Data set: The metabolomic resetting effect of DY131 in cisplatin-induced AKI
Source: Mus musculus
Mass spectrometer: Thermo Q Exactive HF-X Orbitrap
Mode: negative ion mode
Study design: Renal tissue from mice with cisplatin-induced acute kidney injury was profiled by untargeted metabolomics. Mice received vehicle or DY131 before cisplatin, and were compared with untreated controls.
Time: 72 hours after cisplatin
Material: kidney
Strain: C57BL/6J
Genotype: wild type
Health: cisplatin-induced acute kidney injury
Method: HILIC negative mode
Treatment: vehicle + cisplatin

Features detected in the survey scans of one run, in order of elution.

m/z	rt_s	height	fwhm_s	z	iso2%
461.249	251	5.1e4	4	-	-
214.832	251	2.3e4	29	-	-
146.965	252	2.0e5	15	-	-
451.089	252	1.4e5	6	1	-
469.099	252	1.4e5	8	1	-
186.076	252	1.3e5	6	-	-
216.124	252	1.3e5	6	-	-
254.015	252	9.4e4	22	-	-
296.073	252	5.2e4	4	-	-
923.505	252	4.0e4	5	-	-
925.517	252	3.5e4	4	-	-
118.040	252	3.0e4	6	-	-
212.834	252	2.7e4	14	-	-
302.055	253	1.1e5	4	-	-
177.979	253	8.1e4	42	-	-
73.028	253	5.7e4	41	-	-
290.001	253	4.6e4	10	-	-
450.093	253	4.5e4	6	-	-
138.952	253	2.6e4	6	-	-
301.157	254	2.0e4	11	-	-
193.994	254	1.4e4	6	-	-
339.014	255	3.5e4	11	-	-
189.033	256	2.1e5	4	-	-
254.981	256	9.8e4	10	-	-
95.024	256	9.1e4	26	-	-
137.023	256	6.4e4	14	-	-
134.893	256	5.8e4	20	-	-
93.033	256	4.3e4	7	-	-
252.978	257	1.4e5	4	-	-
415.196	257	6.0e4	5	-	-
131.034	257	5.9e4	16	-	-
204.052	257	2.5e4	11	-	-
194.045	258	1.7e5	4	-	-
158.045	258	1.3e5	5	-	-
149.044	258	4.8e4	16	-	-
183.026	258	1.8e4	7	-	-
214.108	259	2.4e5	4	1	-
218.006	259	6.9e4	20	-	-
220.064	259	6.1e4	4	-	-
202.025	259	3.8e4	13	-	-
